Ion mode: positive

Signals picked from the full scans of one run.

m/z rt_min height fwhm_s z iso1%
957.486 17.06 7.2e1 6 - -
607.547 17.06 6.8e1 10 - -
610.581 17.08 8.6e1 3 - -
419.294 17.09 2.1e2 12 1 29
619.550 17.09 7.0e1 3 - -
607.554 17.09 6.6e1 10 - -
596.565 17.10 8.8e1 22 - -
663.409 17.10 8.7e1 6 - -
662.607 17.10 8.7e1 8 - -
650.599 17.11 1.0e2 4 - -
708.462 17.11 8.8e1 6 - -
630.548 17.11 6.8e1 18 - -
562.497 17.11 6.7e1 6 - -
750.465 17.12 3.9e2 7 1 56
764.477 17.12 1.8e2 5 1 53
685.387 17.12 1.7e2 4 1 51
763.455 17.12 1.0e2 4 - -
564.506 17.12 9.2e1 10 - -
616.535 17.12 8.2e1 10 - -
590.518 17.12 8.0e1 7 - -
620.559 17.12 1.1e2 7 - -
638.607 17.12 8.7e1 9 - -
442.281 17.12 6.8e1 8 - -
630.536 17.12 6.8e1 4 - -
579.519 17.12 6.6e1 10 - -
664.612 17.13 1.0e2 14 - -
552.507 17.14 9.0e1 10 - -
574.494 17.14 6.8e1 4 - -
554.520 17.15 7.7e1 6 - -
593.538 17.16 8.2e1 22 - -
566.524 17.17 9.9e1 30 - -
961.489 17.17 9.0e1 5 - -
688.614 17.17 6.8e1 8 - -
441.272 17.17 2.6e2 16 1 31
592.534 17.17 1.1e2 16 - -
568.536 17.17 9.1e1 25 - -
674.603 17.17 8.4e1 19 - -
616.528 17.17 8.2e1 4 1 64
576.501 17.17 7.5e1 5 - -
596.560 17.18 9.9e1 10 - -
607.547 17.18 7.4e1 19 - -
540.509 17.18 7.1e1 20 - -
621.572 17.18 6.8e1 4 - -
634.576 17.19 1.3e2 35 - -
606.553 17.20 1.1e2 21 - -
636.591 17.20 1.1e2 21 - -
678.624 17.20 9.0e1 26 - -
644.556 17.20 8.5e1 14 - -
550.492 17.20 8.1e1 48 - -
652.627 17.20 7.6e1 6 - -
594.551 17.21 1.2e2 70 - -
618.549 17.22 9.9e1 31 - -
421.308 17.22 9.3e1 13 - -
624.587 17.22 9.1e1 13 - -
538.495 17.22 7.2e1 20 - -
660.588 17.23 1.0e2 21 - -
638.600 17.23 7.4e1 7 - -
645.562 17.23 6.8e1 10 - -
592.544 17.23 1.1e2 8 - -
226.946 17.23 1.0e2 6 - -
609.565 17.23 7.7e1 8 - -
692.649 17.23 7.6e1 9 - -
676.621 17.24 7.8e1 6 - -
602.517 17.24 7.2e1 34 - -
621.387 17.25 2.7e2 5 - -
644.560 17.25 8.4e1 9 - -
620.559 17.26 1.2e2 12 - -
595.547 17.26 7.2e1 3 - -
622.574 17.27 1.1e2 22 - -
662.601 17.27 1.1e2 36 1 62
622.403 17.28 1.3e2 4 - -
676.612 17.28 8.9e1 8 - -
617.517 17.28 6.7e1 7 - -
672.590 17.28 6.7e1 22 - -
658.574 17.29 7.7e1 24 - -
688.606 17.29 7.2e1 16 - -
576.509 17.30 8.1e1 10 - -
638.612 17.31 6.7e1 6 - -
621.392 17.32 3.8e2 17 1 40
637.589 17.32 7.0e1 14 - -
605.530 17.32 6.9e1 9 - -
581.541 17.33 7.4e1 23 - -
595.551 17.33 7.1e1 4 - -
608.560 17.34 1.2e2 9 - -
604.532 17.34 1.0e2 13 - -
658.568 17.34 7.2e1 4 - -
630.540 17.34 8.3e1 7 - -
576.502 17.34 8.1e1 5 - -
652.598 17.34 7.7e1 5 - -
588.503 17.34 7.0e1 14 - -
606.551 17.35 1.2e2 20 - -
663.610 17.36 7.4e1 5 - -
610.579 17.37 9.9e1 24 1 31
619.543 17.37 8.0e1 18 - -
650.601 17.38 1.0e2 18 - -
265.955 17.38 9.0e1 17 - -
564.506 17.38 8.7e1 14 - -
226.947 17.39 1.1e2 2 - -
592.535 17.39 1.0e2 12 - -
666.610 17.39 8.4e1 10 - -
674.595 17.39 7.6e1 6 - -
552.505 17.39 7.6e1 5 - -
548.478 17.39 7.1e1 32 - -
624.585 17.39 9.5e1 14 - -
616.530 17.39 7.9e1 24 - -
576.502 17.39 7.7e1 4 - -
158.966 17.39 7.0e1 20 - -
647.581 17.39 6.8e1 3 - -
580.536 17.40 1.1e2 45 - -
660.589 17.40 8.4e1 8 - -
538.500 17.40 7.3e1 12 - -
649.600 17.40 6.9e1 7 - -
554.515 17.40 6.8e1 4 - -
638.601 17.42 8.0e1 6 - -
904.447 17.43 1.2e2 4 - -
862.528 17.43 1.1e2 4 - -
1001.391 17.43 9.0e1 5 - -
765.391 17.43 8.6e1 4 - -
933.422 17.43 6.7e1 4 - -
797.438 17.44 1.1e4 2 - -
798.458 17.44 5.4e3 4 1 31
771.405 17.44 1.6e3 4 1 46
792.500 17.44 1.4e3 3 - -
731.378 17.44 1.1e3 4 1 39
691.353 17.44 8.4e2 3 1 43
793.493 17.44 8.1e2 3 - -
1571.900 17.44 8.0e2 3 1 100
613.441 17.44 5.4e2 3 1 49
865.437 17.44 4.9e2 4 1 47
753.345 17.44 4.9e2 4 1 44
821.477 17.44 3.7e2 6 1 43
866.438 17.44 2.6e2 3 1 38
833.405 17.44 2.3e2 3 1 52
806.510 17.44 2.3e2 4 - -
813.433 17.44 1.9e2 5 1 43
820.521 17.44 1.6e2 3 - -
725.351 17.44 1.1e2 4 - -
787.384 17.44 8.7e1 3 - -
788.402 17.44 8.0e1 4 - -
839.389 17.44 7.7e1 4 1 35
726.405 17.45 1.2e2 5 - -
765.380 17.45 1.1e2 4 - -
805.411 17.45 1.0e2 4 - -
801.433 17.45 9.7e1 4 - -
665.304 17.45 7.7e1 3 - -
705.335 17.45 7.3e1 3 - -
676.615 17.45 7.9e1 3 - -
609.568 17.45 6.6e1 14 - -
1021.557 17.46 1.8e2 8 1 59
658.578 17.46 7.4e1 10 - -
644.566 17.46 7.2e1 4 - -
1221.661 17.46 6.8e1 3 - -
690.630 17.47 7.3e1 3 - -
631.540 17.47 7.1e1 5 - -
618.545 17.48 1.1e2 25 - -
652.605 17.49 8.4e1 5 - -
536.481 17.49 7.7e1 12 - -
633.561 17.49 7.1e1 25 - -
609.563 17.49 6.9e1 12 - -
622.582 17.50 1.2e2 15 - -
596.560 17.50 9.0e1 5 - -
692.628 17.50 8.4e1 9 - -
568.540 17.50 8.1e1 6 - -
688.615 17.50 7.3e1 4 - -
579.508 17.50 6.9e1 9 - -
661.590 17.50 6.8e1 11 - -
700.603 17.50 6.6e1 12 1 52
620.566 17.50 1.3e2 25 - -
638.608 17.50 7.9e1 3 - -
635.579 17.50 7.8e1 6 - -
593.537 17.50 7.6e1 10 - -
595.553 17.50 7.2e1 7 - -
608.567 17.51 1.1e2 17 - -
646.574 17.51 9.2e1 26 - -
554.525 17.51 7.0e1 4 - -
636.582 17.52 1.0e2 6 - -
566.523 17.52 1.0e2 32 - -
562.494 17.52 6.7e1 23 - -
672.582 17.52 6.7e1 29 - -
552.514 17.53 8.6e1 12 - -
576.501 17.53 8.1e1 5 - -
650.605 17.55 1.0e2 11 - -
596.566 17.55 7.3e1 7 - -
649.587 17.55 6.6e1 18 - -
635.588 17.56 7.0e1 3 - -
540.505 17.56 6.9e1 11 - -
604.541 17.56 9.9e1 9 - -
610.583 17.56 9.8e1 3 - -
582.547 17.56 8.4e1 9 - -
607.549 17.56 7.5e1 4 - -
592.538 17.57 1.0e2 17 - -
646.570 17.57 9.5e1 8 1 66
578.519 17.57 9.3e1 7 - -
590.523 17.57 7.3e1 5 - -
678.622 17.58 7.7e1 17 - -
144.983 17.61 3.3e2 5 - -
103.962 17.61 1.1e2 5 - -
171.188 17.61 7.7e1 3 - -
146.983 17.61 1.8e2 4 - -
158.966 17.63 1.8e2 6 - -
704.633 17.64 7.6e1 8 - -
265.952 17.65 1.2e2 6 - -
688.605 17.65 7.6e1 16 - -
660.590 17.66 8.4e1 8 - -
674.592 17.66 8.0e1 8 - -
362.911 17.67 1.9e2 12 - -
838.767 17.67 1.4e2 4 - -
580.531 17.67 7.4e1 3 - -
590.514 17.67 7.2e1 8 - -
802.730 17.67 7.0e1 10 1 38
430.891 17.68 2.7e2 11 - -
566.851 17.68 2.0e2 11 - -
634.832 17.68 1.7e2 11 - -
906.753 17.68 1.1e2 10 1 21
469.900 17.68 7.9e1 12 - -
498.871 17.69 1.5e2 10 - -
974.734 17.69 1.0e2 5 - -
770.792 17.70 1.8e2 9 - -
838.774 17.70 1.4e2 5 - -
702.813 17.71 1.7e2 11 1 15
650.595 17.71 9.8e1 11 - -
638.594 17.71 8.0e1 6 - -
637.582 17.71 6.7e1 6 - -
226.947 17.72 3.4e2 13 - -
648.584 17.72 9.9e1 6 - -
632.563 17.72 8.7e1 11 - -
662.592 17.72 8.6e1 7 - -
692.633 17.72 8.2e1 12 - -
664.607 17.73 9.5e1 17 - -
802.723 17.73 6.9e1 4 - -
620.559 17.74 1.0e2 11 1 56
604.530 17.74 9.1e1 14 - -
576.500 17.75 7.2e1 3 - -
608.558 17.76 1.1e2 11 - -
838.765 17.76 9.2e1 3 - -
676.619 17.76 8.3e1 5 - -
618.550 17.76 8.2e1 4 - -
666.617 17.76 7.8e1 4 - -
644.551 17.76 7.1e1 15 - -
974.736 17.76 7.0e1 3 - -
605.541 17.76 6.7e1 4 - -
265.956 17.77 1.3e2 19 - -
636.583 17.77 1.2e2 8 - -
606.552 17.77 9.4e1 6 - -
674.588 17.77 9.2e1 9 - -
596.560 17.77 8.2e1 10 - -
607.543 17.77 7.5e1 7 - -
552.508 17.77 7.2e1 7 1 58
634.572 17.78 1.0e2 3 - -
646.575 17.78 8.8e1 6 - -
616.533 17.78 7.2e1 6 - -
578.524 17.78 8.4e1 7 - -
624.598 17.78 8.3e1 3 - -
610.569 17.79 1.0e2 8 - -
662.595 17.79 9.3e1 3 - -
564.507 17.79 7.8e1 11 - -
101.076 17.79 7.0e1 8 - -
146.982 17.80 1.9e2 7 - -
959.485 17.81 1.5e2 2 - -
299.875 17.82 1.9e2 3 - -
112.520 17.82 8.8e1 2 - -
149.955 17.83 2.5e2 2 - -
151.954 17.83 1.5e2 3 - -
115.970 17.83 1.2e2 3 - -
182.966 17.83 2.6e2 4 - -
243.878 17.83 2.1e2 4 - -
223.985 17.83 1.2e2 5 - -
421.771 17.83 9.3e1 3 - -
270.880 17.84 1.0e2 3 - -
158.003 17.85 6.8e1 8 - -
282.900 17.88 1.3e2 6 - -
253.901 17.88 6.6e1 4 - -
241.876 17.89 5.0e2 6 1 25
282.903 17.89 1.4e2 4 - -
213.884 17.89 9.2e1 6 - -
313.803 17.89 8.7e1 4 - -
165.986 17.89 7.2e1 7 - -
254.907 17.89 8.2e1 6 - -
131.934 17.89 7.2e1 4 - -
158.961 17.93 4.6e2 18 - -
182.979 17.93 1.7e2 6 - -
110.022 17.94 2.0e2 17 - -
128.955 17.94 1.8e2 20 - -
111.983 17.96 1.1e2 8 - -
130.969 17.97 2.7e2 21 - -
159.969 17.97 6.7e1 21 - -
154.989 17.98 1.7e2 16 - -
147.970 17.99 7.1e1 14 - -
193.918 18.01 7.9e1 7 - -
114.971 18.04 8.0e1 26 - -
334.856 18.04 6.7e1 8 - -
111.977 18.05 1.0e2 14 - -
234.943 18.05 7.8e1 10 - -
142.964 18.05 7.2e1 29 - -
113.965 18.07 6.0e2 29 - -
139.970 18.11 6.7e1 20 - -
141.958 18.16 6.3e2 52 - -
258.878 18.18 1.3e2 15 - -
287.882 18.18 7.2e1 12 - -
158.963 19.09 6.7e1 25 - -
